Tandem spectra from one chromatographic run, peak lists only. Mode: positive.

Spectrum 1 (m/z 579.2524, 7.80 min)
{"mz_array": [343.097,357.023,367.061,369.009,385.057,386.057,387.047,388.061,505.055,519.089,520.077,529.049,535.031,537.110,538.064,547.042,548.040,559.116,560.108,561.044,562.081,563.046],
 "intensity_array": [23,18,12,25,84,24,93,18,13,83,24,22,13,45,19,39,18,31,17,100,32,22]}

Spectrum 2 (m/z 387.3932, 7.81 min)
{"mz_array": [153.078,164.024,165.063,177.031,180.073,192.994,194.010,195.016,196.001,327.038,328.024,341.035,345.011,354.985,356.980,369.070,371.078],
 "intensity_array": [5,2,4,2,2,7,8,100,12,6,2,2,6,9,2,13,3]}

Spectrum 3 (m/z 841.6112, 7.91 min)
{"mz_array": [391.041,406.946,423.047,424.045,425.060,426.058,439.048,455.955,615.032,616.958,647.008,648.024,649.057,650.076,809.091,810.022,811.114],
 "intensity_array": [2,5,100,61,20,4,4,2,3,3,15,3,12,3,33,11,5]}

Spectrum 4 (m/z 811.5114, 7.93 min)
{"mz_array": [407.009,409.133,423.050,424.060,425.067,426.035,541.037,557.025,558.068,575.006,584.944,599.068,601.039,615.059,617.025,618.015,619.024,620.045,779.088,780.042,793.086,794.090],
 "intensity_array": [8,11,31,37,100,21,7,17,10,7,6,7,11,7,34,17,87,23,26,10,15,9]}

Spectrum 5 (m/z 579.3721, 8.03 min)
{"mz_array": [323.109,341.045,343.037,345.057,357.026,369.071,385.042,386.024,387.027,388.059,400.077,505.051,519.054,520.139,529.052,537.070,538.049,547.042,548.063,561.022,562.052,563.048],
 "intensity_array": [13,12,42,22,13,31,77,19,79,20,13,26,42,15,27,100,36,38,14,78,22,22]}

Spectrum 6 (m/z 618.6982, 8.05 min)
{"mz_array": [205.013,214.960,215.970,365.077,366.077,378.032,396.039,408.011,409.003,413.044,422.929,423.946,425.022,426.011,427.024,428.118,584.993,585.978,586.939,599.129,600.972,602.134],
 "intensity_array": [11,16,27,17,19,15,9,34,31,12,14,17,100,29,70,14,12,9,15,13,37,13]}

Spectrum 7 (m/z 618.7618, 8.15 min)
{"mz_array": [214.997,215.981,393.028,397.081,409.036,423.059,425.007,426.072,427.088,561.022,573.049,574.014,575.092,583.078,585.042,587.029,588.919,598.979,600.118,601.141,602.104,603.995],
 "intensity_array": [5,6,5,6,7,7,100,17,18,6,9,5,5,10,6,9,5,5,6,18,8,5]}

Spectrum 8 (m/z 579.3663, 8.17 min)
{"mz_array": [328.943,342.973,345.037,357.074,367.080,369.084,385.026,386.031,387.010,388.020,519.044,520.056,521.111,529.051,530.974,537.018,547.042,548.028,560.022,561.032,562.071,563.092],
 "intensity_array": [12,17,23,14,16,40,95,26,100,20,37,19,15,23,12,38,40,20,16,93,31,21]}

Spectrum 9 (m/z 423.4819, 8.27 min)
{"mz_array": [193.991,195.045,223.065,233.115,240.968,251.057,295.154,296.143,305.147,309.987,368.970,379.004,383.113,393.053,395.068,397.055,403.209,403.433,403.923,405.146,405.975,407.004],
 "intensity_array": [25,61,26,29,53,29,100,38,30,35,53,39,86,27,51,27,26,34,42,92,26,60]}

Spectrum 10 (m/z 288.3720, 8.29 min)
{"mz_array": [106.086,111.146,123.084,128.116,133.067,149.135,176.993,185.959,203.055,205.028,213.178,217.012,218.995,226.178,227.117,230.963,236.991,242.115,244.209,268.175,270.230,271.113],
 "intensity_array": [100,5,4,7,6,4,6,3,3,6,3,24,5,5,11,9,4,3,4,7,40,8]}

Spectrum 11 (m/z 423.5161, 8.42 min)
{"mz_array": [185.002,194.966,215.979,293.022,315.039,324.383,363.168,365.077,383.035,386.024,390.068,397.129,400.901,403.112,404.188,405.155,405.392,405.974,406.168,407.029,407.285,412.958],
 "intensity_array": [95,46,46,37,40,76,40,63,100,37,33,90,39,43,94,58,34,58,42,71,62,41]}

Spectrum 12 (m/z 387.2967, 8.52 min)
{"mz_array": [135.083,153.039,162.998,177.079,193.016,194.048,195.020,196.018,327.012,355.055,356.030,369.049,370.155],
 "intensity_array": [2,6,3,5,3,4,100,10,5,14,2,3,5]}

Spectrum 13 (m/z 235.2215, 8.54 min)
{"mz_array": [117.097,119.128,131.114,133.117,138.975,143.130,144.074,147.077,157.120,159.100,161.122,167.037,175.056,176.144,179.048,185.102,189.091,191.099,193.054,203.092,207.101,217.170],
 "intensity_array": [12,7,33,10,9,7,12,30,25,100,7,7,63,34,16,47,98,51,15,76,41,20]}

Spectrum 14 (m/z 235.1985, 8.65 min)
{"mz_array": [119.093,133.026,134.928,135.106,147.030,149.033,151.007,157.106,159.133,174.965,175.181,177.085,179.061,185.028,189.134,191.091,193.115,199.112,203.052,205.062,207.001,217.143],
 "intensity_array": [12,17,15,27,31,20,23,21,80,24,17,16,21,36,100,42,24,22,39,13,18,49]}

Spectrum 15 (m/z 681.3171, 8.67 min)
{"mz_array": [214.985,215.996,216.983,295.120,296.088,409.063,425.056,469.135,471.138,472.212,487.144,489.121,490.118,491.168,505.104,637.083,648.006,649.104,651.087,663.153,664.105,665.285],
 "intensity_array": [9,6,6,26,4,19,3,7,12,5,10,100,21,4,4,3,3,8,5,39,20,10]}

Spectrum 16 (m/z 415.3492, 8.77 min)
{"mz_array": [119.122,120.118,125.025,127.023,133.016,168.956,177.127,193.029,225.010,229.100,231.067,247.006,257.011,258.903,275.038,277.023,295.065,324.370,385.096,387.023,397.108,399.117],
 "intensity_array": [100,12,6,7,22,11,8,6,12,17,7,8,14,6,42,15,30,6,5,26,26,10]}

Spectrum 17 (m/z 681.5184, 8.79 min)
{"mz_array": [214.984,215.957,217.013,293.055,295.087,296.047,409.038,410.022,471.125,487.078,489.141,490.129,491.187,504.980,649.101,653.103,662.063,663.123,663.952,664.170,665.252,679.476],
 "intensity_array": [11,4,5,4,22,6,32,9,11,7,100,20,7,3,5,4,6,33,5,6,4,3]}

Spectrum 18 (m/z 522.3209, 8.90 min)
{"mz_array": [463.067,464.054,465.103,479.031,480.051,492.067,492.977,506.080,507.009,508.005,509.022],
 "intensity_array": [10,5,3,5,2,3,2,2,100,32,6]}

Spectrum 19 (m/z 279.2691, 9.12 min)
{"mz_array": [128.071,135.108,138.928,145.116,147.074,149.110,163.109,165.206,170.096,176.987,179.189,195.063,219.240,223.087,223.990,234.073,243.162,245.126,260.090,261.174,262.819,263.122],
 "intensity_array": [15,39,17,13,24,92,34,21,16,12,33,69,28,51,14,15,51,100,20,83,35,49]}

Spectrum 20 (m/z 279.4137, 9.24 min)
{"mz_array": [119.092,121.079,123.080,133.149,135.093,147.115,149.138,151.088,161.089,163.115,165.172,175.091,179.165,189.128,217.232,243.143,244.081,245.187,259.253,261.124,262.275,263.184],
 "intensity_array": [7,7,13,9,14,8,11,5,14,9,5,12,7,11,5,15,4,93,4,12,4,100]}

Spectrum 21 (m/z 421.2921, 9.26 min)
{"mz_array": [152.026,180.037,181.020,193.076,235.098,238.088,265.085,266.074,275.107,277.118,291.140,293.098,294.109,295.111,296.137,311.142,335.127,336.130,351.096,361.170,361.989,414.294],
 "intensity_array": [100,28,7,9,12,6,27,5,7,5,6,98,19,50,5,4,79,12,5,48,5,4]}

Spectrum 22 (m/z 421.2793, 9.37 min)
{"mz_array": [151.996,179.986,207.135,235.065,237.983,265.039,276.097,291.112,293.080,294.064,295.086,296.164,335.194,336.105,341.205,351.116,361.087,373.214,376.190,393.899,402.254,403.244],
 "intensity_array": [100,26,13,18,12,33,11,18,93,34,35,12,45,15,13,12,44,10,14,12,11,36]}

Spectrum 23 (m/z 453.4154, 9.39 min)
{"mz_array": [145.069,175.092,176.111,195.099,217.057,223.134,232.970,258.994,279.232,280.234,316.142,353.258,371.202,373.196,381.314,407.166,408.219,426.427,434.128,435.203,436.209,437.104],
 "intensity_array": [4,100,8,8,29,2,6,11,12,3,4,3,7,3,3,7,4,3,7,9,6,5]}

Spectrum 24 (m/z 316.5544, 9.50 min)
{"mz_array": [102.108,106.067,187.081,216.888,272.121,272.342,297.257,298.291,299.248],
 "intensity_array": [20,13,5,3,6,4,4,100,16]}

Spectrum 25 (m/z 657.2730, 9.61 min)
{"mz_array": [215.948,217.006,387.068,409.023,409.959,425.039,426.029,427.062,490.491,525.024,539.009,553.061],
 "intensity_array": [2,2,6,13,3,100,20,8,2,3,6,3]}

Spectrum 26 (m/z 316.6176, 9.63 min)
{"mz_array": [102.093,106.062,187.108,199.958,216.779,217.013,252.300,254.291,261.147,269.147,270.211,271.241,272.122,279.177,280.022,280.246,295.022,297.184,298.318,299.154,307.022,315.116],
 "intensity_array": [13,14,7,8,6,8,10,8,6,7,16,8,10,10,8,10,6,22,100,29,6,7]}

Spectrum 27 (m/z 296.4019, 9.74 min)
{"mz_array": [123.153,127.110,128.128,133.115,135.070,149.089,153.129,159.137,169.117,170.117,177.148,181.112,195.156,223.155,233.267,243.195,261.177,278.191,279.172,280.186],
 "intensity_array": [3,7,3,2,12,2,5,2,4,6,3,2,2,2,4,10,23,3,100,15]}

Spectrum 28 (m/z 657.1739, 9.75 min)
{"mz_array": [215.011,382.119,387.065,409.045,410.047,425.055,426.014,427.069,467.008,490.717,524.934,539.036,552.990],
 "intensity_array": [3,2,3,12,3,100,16,7,2,3,3,5,3]}

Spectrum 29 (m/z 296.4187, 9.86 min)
{"mz_array": [119.100,121.125,123.118,135.126,139.151,141.103,142.150,145.106,149.090,156.198,159.155,177.176,183.138,195.177,233.195,243.175,261.178,262.192,277.201,278.227,279.183,280.169],
 "intensity_array": [5,18,4,3,4,20,3,2,2,5,2,3,15,5,3,11,24,5,2,10,100,10]}

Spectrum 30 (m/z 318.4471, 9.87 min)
{"mz_array": [164.991,199.083,206.991,237.025,239.053,242.022,247.267,260.181,261.061,265.334,270.990,278.710,290.115,291.053,291.244,294.928,298.260,298.961,300.177,301.041,303.271,305.084],
 "intensity_array": [21,10,36,12,15,12,28,49,100,24,21,20,20,24,39,24,67,19,14,72,37,32]}

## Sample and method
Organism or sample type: Fungi
Acquired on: amaZon X
Preparation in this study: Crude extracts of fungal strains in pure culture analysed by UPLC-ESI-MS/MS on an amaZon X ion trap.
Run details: method: UPLC-ESI-MS/MS, amaZon X; material: crude extract of pure fungal culture; setting: root endosphere isolate
Dataset: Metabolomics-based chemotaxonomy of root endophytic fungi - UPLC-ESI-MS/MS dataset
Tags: Endophytes, Fungi
Repository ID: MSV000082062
